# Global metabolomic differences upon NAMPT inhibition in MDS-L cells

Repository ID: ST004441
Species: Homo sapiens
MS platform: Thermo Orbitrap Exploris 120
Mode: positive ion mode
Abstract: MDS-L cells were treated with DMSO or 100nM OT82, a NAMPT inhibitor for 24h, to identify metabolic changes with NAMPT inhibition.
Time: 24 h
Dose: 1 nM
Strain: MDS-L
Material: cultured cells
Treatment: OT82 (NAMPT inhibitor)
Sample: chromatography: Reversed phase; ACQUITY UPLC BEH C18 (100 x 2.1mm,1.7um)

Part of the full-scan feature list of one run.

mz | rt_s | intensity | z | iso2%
68.993 | 1 | 3.3e5 | - | -
113.029 | 2 | 2.8e4 | - | -
181.994 | 2 | 3.8e4 | - | -
86.506 | 2 | 8.0e4 | - | -
78.499 | 2 | 3.5e4 | - | -
113.029 | 3 | 9.0e4 | - | -
158.972 | 3 | 7.0e4 | - | -
193.989 | 3 | 6.0e4 | - | -
125.530 | 3 | 3.8e4 | - | -
153.993 | 3 | 3.4e4 | - | -
153.959 | 3 | 3.3e4 | - | -
87.506 | 3 | 7.9e4 | - | -
247.943 | 3 | 6.1e4 | - | -
201.991 | 3 | 4.5e4 | - | -
132.978 | 3 | 3.6e4 | - | -
354.932 | 3 | 3.1e4 | - | -
167.999 | 3 | 3.8e5 | - | -
112.967 | 3 | 1.9e5 | - | -
181.988 | 3 | 1.4e5 | - | -
86.006 | 3 | 1.3e5 | - | -
224.988 | 3 | 7.5e4 | - | -
72.937 | 3 | 6.7e4 | - | -
101.020 | 3 | 6.6e4 | - | -
121.966 | 3 | 6.2e4 | - | -
77.500 | 3 | 5.6e4 | - | -
119.014 | 3 | 4.1e4 | - | -
140.981 | 3 | 4.0e4 | - | -
168.999 | 3 | 3.8e4 | - | -
187.984 | 3 | 3.4e4 | - | -
142.956 | 3 | 3.3e4 | - | -
89.008 | 3 | 4.9e5 | - | -
110.520 | 3 | 2.1e5 | - | -
140.962 | 3 | 2.0e5 | - | -
116.524 | 3 | 1.7e5 | - | -
241.884 | 3 | 1.2e5 | - | -
188.000 | 3 | 1.1e5 | - | -
113.030 | 3 | 1.1e5 | - | -
170.488 | 3 | 8.3e4 | - | -
125.964 | 3 | 6.1e4 | - | -
109.524 | 3 | 5.4e4 | - | -
173.978 | 3 | 5.3e4 | - | -
357.952 | 3 | 4.8e4 | - | -
290.913 | 3 | 4.6e4 | - | -
102.011 | 3 | 4.1e4 | - | -
221.985 | 3 | 4.0e4 | - | -
138.995 | 3 | 3.8e4 | - | -
303.904 | 3 | 3.5e4 | - | -
359.819 | 3 | 2.7e4 | - | -
109.023 | 4 | 4.5e5 | - | -
180.990 | 4 | 4.2e5 | - | -
195.993 | 4 | 3.9e5 | 1 | -
107.020 | 4 | 2.9e5 | - | -
138.480 | 4 | 2.0e5 | - | -
282.910 | 4 | 1.7e5 | - | -
105.016 | 4 | 1.7e5 | - | -
276.897 | 4 | 1.5e5 | - | -
183.986 | 4 | 1.4e5 | 1 | -
119.029 | 4 | 1.3e5 | - | -
149.988 | 4 | 1.2e5 | - | -
117.530 | 4 | 1.1e5 | - | -
172.006 | 4 | 1.1e5 | - | -
77.001 | 4 | 8.1e4 | - | -
200.996 | 4 | 8.0e4 | - | -
183.982 | 4 | 6.0e4 | - | -
163.984 | 4 | 5.5e4 | - | -
196.994 | 4 | 4.9e4 | - | -
246.862 | 4 | 4.7e4 | - | -
197.001 | 4 | 4.6e4 | - | -
331.916 | 4 | 4.6e4 | - | -
277.860 | 4 | 4.5e4 | - | -
118.029 | 4 | 4.4e4 | - | -
170.985 | 4 | 4.0e4 | - | -
96.515 | 4 | 3.9e4 | - | -
100.033 | 4 | 3.5e4 | - | -
118.942 | 4 | 3.4e4 | - | -
272.902 | 4 | 2.9e4 | - | -
303.921 | 4 | 2.9e4 | - | -
251.929 | 4 | 2.8e4 | - | -
139.963 | 4 | 4.6e5 | - | -
144.982 | 4 | 4.3e5 | - | -
99.011 | 4 | 4.1e5 | - | -
111.969 | 4 | 4.0e5 | - | -
105.520 | 4 | 3.5e5 | - | -
305.900 | 4 | 2.6e5 | - | -
200.000 | 4 | 2.4e5 | - | -
328.916 | 4 | 1.8e5 | - | -
90.005 | 4 | 1.7e5 | - | -
157.974 | 4 | 1.7e5 | - | -
146.980 | 4 | 1.6e5 | - | -
152.995 | 4 | 1.4e5 | - | -
193.930 | 4 | 1.2e5 | - | -
285.894 | 4 | 1.0e5 | - | -
110.519 | 4 | 9.5e4 | - | -
184.485 | 4 | 8.5e4 | 2 | -
87.506 | 4 | 8.5e4 | - | -
127.972 | 4 | 7.9e4 | - | -
295.871 | 4 | 7.1e4 | - | -
456.168 | 4 | 6.9e4 | - | -
201.973 | 4 | 6.7e4 | - | -
191.001 | 4 | 5.9e4 | - | -
